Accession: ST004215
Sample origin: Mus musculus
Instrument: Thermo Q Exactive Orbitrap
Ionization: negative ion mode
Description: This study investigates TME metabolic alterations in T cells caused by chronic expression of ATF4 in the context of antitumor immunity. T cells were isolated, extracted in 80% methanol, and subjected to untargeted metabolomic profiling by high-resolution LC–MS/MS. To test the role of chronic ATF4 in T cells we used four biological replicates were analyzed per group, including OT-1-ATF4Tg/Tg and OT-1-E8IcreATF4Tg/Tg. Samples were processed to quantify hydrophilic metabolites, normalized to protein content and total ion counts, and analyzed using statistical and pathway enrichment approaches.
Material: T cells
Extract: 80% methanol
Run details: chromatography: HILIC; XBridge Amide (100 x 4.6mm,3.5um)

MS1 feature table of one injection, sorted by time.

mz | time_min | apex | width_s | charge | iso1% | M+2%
210.0285 | 11.46 | 2.2e5 | 10 | - | - | -
345.9617 | 11.46 | 4.3e4 | 8 | - | - | -
149.0245 | 11.46 | 3.7e4 | 46 | - | - | -
202.0125 | 11.46 | 3.5e4 | 22 | - | - | -
108.9018 | 11.46 | 2.9e4 | 41 | - | - | -
194.9468 | 11.46 | 2.7e4 | 10 | - | - | -
89.0218 | 11.49 | 2.9e5 | 53 | - | - | -
247.9842 | 11.49 | 1.3e5 | 8 | - | - | -
130.1280 | 11.49 | 9.0e4 | 29 | - | - | -
382.9555 | 11.49 | 7.4e4 | 18 | - | - | -
157.0075 | 11.49 | 6.3e4 | 13 | - | - | -
394.8786 | 11.49 | 4.7e4 | 18 | - | - | -
428.8751 | 11.49 | 4.3e4 | 17 | - | - | -
326.0414 | 11.49 | 4.2e4 | 17 | - | - | -
700.9839 | 11.49 | 4.1e4 | 17 | - | - | -
116.1056 | 11.49 | 3.3e4 | 32 | - | - | -
131.0599 | 11.49 | 2.9e4 | 46 | - | - | -
116.0385 | 11.49 | 2.8e4 | 32 | - | - | -
199.1704 | 11.49 | 2.6e4 | 22 | - | - | -
157.0194 | 11.49 | 2.6e4 | 13 | - | - | -
388.9123 | 11.49 | 2.1e4 | 12 | - | - | -
294.9030 | 11.52 | 2.0e5 | 24 | - | - | -
157.0135 | 11.52 | 1.9e5 | 8 | - | - | -
143.9705 | 11.52 | 1.7e5 | 20 | - | - | -
506.8880 | 11.52 | 1.7e5 | 17 | - | - | -
156.9802 | 11.52 | 1.7e5 | 20 | - | - | -
392.8801 | 11.52 | 1.7e5 | 22 | - | - | -
328.9004 | 11.52 | 1.6e5 | 18 | - | - | -
139.9755 | 11.52 | 1.4e5 | 10 | - | - | -
760.0838 | 11.52 | 1.3e5 | 20 | - | - | -
490.8568 | 11.52 | 1.3e5 | 17 | - | - | -
254.9735 | 11.52 | 1.2e5 | 12 | - | - | -
426.8777 | 11.52 | 1.0e5 | 13 | - | - | -
338.9296 | 11.52 | 9.6e4 | 17 | - | - | -
227.0327 | 11.52 | 9.0e4 | 20 | - | - | -
186.0175 | 11.52 | 8.9e4 | 20 | - | - | -
588.8346 | 11.52 | 8.8e4 | 18 | - | - | -
97.9769 | 11.52 | 8.2e4 | 12 | - | - | -
240.9521 | 11.52 | 8.0e4 | 18 | - | - | -
226.0121 | 11.52 | 8.0e4 | 24 | - | - | -
115.0512 | 11.52 | 6.3e4 | 79 | - | - | -
296.9012 | 11.52 | 6.1e4 | 20 | - | - | -
193.0982 | 11.52 | 4.5e4 | 32 | - | - | -
254.9816 | 11.52 | 4.2e4 | 15 | - | - | -
220.0017 | 11.52 | 4.0e4 | 18 | - | - | -
201.0171 | 11.52 | 3.8e4 | 13 | - | - | -
480.9326 | 11.52 | 3.6e4 | 13 | - | - | -
216.0278 | 11.52 | 3.0e4 | 15 | - | - | -
241.1806 | 11.52 | 2.9e4 | 34 | - | - | -
604.8656 | 11.52 | 2.7e4 | 12 | - | - | -
356.9222 | 11.52 | 2.6e4 | 13 | - | - | -
288.8874 | 11.52 | 2.6e4 | 15 | - | - | -
454.8813 | 11.52 | 2.0e4 | 12 | - | - | -
137.0435 | 11.52 | 1.9e4 | 8 | - | - | -
156.7838 | 11.54 | 4.3e5 | 10 | - | - | -
214.0486 | 11.54 | 2.4e5 | 24 | - | - | -
88.9362 | 11.54 | 2.1e5 | 12 | - | - | -
452.9012 | 11.54 | 2.0e5 | 17 | 1 | 14 | 34
550.8769 | 11.54 | 1.9e5 | 17 | 1 | 15 | 28
137.9962 | 11.54 | 1.5e5 | 24 | - | - | -
646.8784 | 11.54 | 1.4e5 | 13 | - | - | -
284.9784 | 11.54 | 1.3e5 | 20 | - | - | -
354.9254 | 11.54 | 1.1e5 | 22 | - | - | -
212.9571 | 11.54 | 1.1e5 | 18 | - | - | -
89.0027 | 11.54 | 1.1e5 | 27 | - | - | -
686.8147 | 11.54 | 9.5e4 | 17 | - | - | -
648.8551 | 11.54 | 9.5e4 | 13 | - | - | -
172.0014 | 11.54 | 9.0e4 | 22 | - | - | -
230.9232 | 11.54 | 7.8e4 | 20 | - | - | -
330.8979 | 11.54 | 7.5e4 | 18 | - | - | -
229.0482 | 11.54 | 6.1e4 | 20 | - | - | -
262.0485 | 11.54 | 5.3e4 | 20 | - | - | -
688.8144 | 11.54 | 5.2e4 | 15 | - | - | -
744.8554 | 11.54 | 5.1e4 | 10 | - | - | -
256.9470 | 11.54 | 5.0e4 | 20 | - | - | -
130.1049 | 11.54 | 4.4e4 | 18 | - | - | -
454.9181 | 11.54 | 4.1e4 | 13 | - | - | -
232.0823 | 11.54 | 3.8e4 | 24 | - | - | -
524.8537 | 11.54 | 3.7e4 | 12 | - | - | -
590.8332 | 11.54 | 3.7e4 | 17 | - | - | -
165.0668 | 11.54 | 3.1e4 | 39 | - | - | -
394.8595 | 11.54 | 2.7e4 | 17 | - | - | -
156.9387 | 11.57 | 3.0e5 | 13 | - | - | -
157.0448 | 11.57 | 2.8e5 | 15 | - | - | -
158.9701 | 11.57 | 2.7e5 | 22 | - | - | -
89.0275 | 11.57 | 2.6e5 | 38 | - | - | -
290.9673 | 11.57 | 6.7e4 | 10 | - | - | -
784.7924 | 11.57 | 4.8e4 | 13 | - | - | -
286.8898 | 11.57 | 3.7e4 | 22 | - | - | -
436.9061 | 11.57 | 3.3e4 | 10 | - | - | -
100.0402 | 11.57 | 3.1e4 | 156 | - | - | -
384.8670 | 11.57 | 3.0e4 | 17 | - | - | -
258.9638 | 11.57 | 2.6e4 | 10 | - | - | -
129.0922 | 11.57 | 2.3e4 | 18 | - | - | -
104.0432 | 11.57 | 2.3e4 | 10 | - | - | -
87.0454 | 11.57 | 2.1e4 | 10 | - | - | -
156.9995 | 11.60 | 2.9e5 | 20 | - | - | -
157.0033 | 11.60 | 1.3e5 | 24 | - | - | -
156.9698 | 11.60 | 1.1e5 | 20 | - | - | -
650.8558 | 11.60 | 3.7e4 | 15 | - | - | -
